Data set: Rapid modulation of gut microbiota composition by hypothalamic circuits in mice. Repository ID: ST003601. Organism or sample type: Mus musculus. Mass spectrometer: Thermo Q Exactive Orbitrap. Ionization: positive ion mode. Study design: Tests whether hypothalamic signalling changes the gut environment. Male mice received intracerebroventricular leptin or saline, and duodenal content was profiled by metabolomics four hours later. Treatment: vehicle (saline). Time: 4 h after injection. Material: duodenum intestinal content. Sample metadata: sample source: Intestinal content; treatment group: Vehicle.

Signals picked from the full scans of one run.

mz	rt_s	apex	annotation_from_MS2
83.0603	13	5.8e7
83.0603	36	6.1e7
81.0448	36	1.5e7
95.0603	36	7.1e6	C5H7N2+
132.1018	36	4.7e6	C6H14NO2+
90.0913	36	4.0e6
90.0549	36	3.3e6
81.0448	45	1.5e7
538.5197	55	2.1e7	Cer 34:1;O2, C34H67NO3 [M+H]+
520.5083	55	2.2e6	C34H66NO2+
275.1422	59	3.3e6	C12H23N2O3S+
180.1383	59	3.0e6	C11H18NO+
83.0604	62	1.3e8
152.1070	69	1.0e7	C9H14NO+
130.0862	69	2.7e6	C6H12NO2+
275.1420	79	7.9e6	C12H23N2O3S+
595.3485	79	3.3e6
597.3641	79	2.9e6
210.1123	79	2.0e6	C11H16NO3+
151.0613	82	3.2e6	C6H7N4O+
195.1226	86	2.9e6
226.1436	89	9.3e6	C12H20NO3+
259.1109	89	9.1e6	C11H19N2O3S+
233.0953	89	4.4e6	C9H17N2O3S+
282.1181	89	2.9e6	C10H20NO8+
123.0552	92	1.1e9
219.0796	92	1.2e8	C8H15N2O3S+
124.0523	92	8.7e6
344.2611	92	5.5e6
314.2068	92	2.9e6
84.0639	92	2.8e6
426.3207	92	2.5e6
342.2381	92	2.4e6
119.0605	92	2.2e6
263.1057	99	2.2e6	C10H19N2O4S+
220.1178	102	1.2e7	pantothenic acid, C9H17NO5 [M+H]+
187.1076	102	2.6e6	C8H15N2O3+
716.5663	105	2.7e6	C40H77NO9 [M+H]+
486.2378	108	3.4e6
153.0658	112	3.4e7
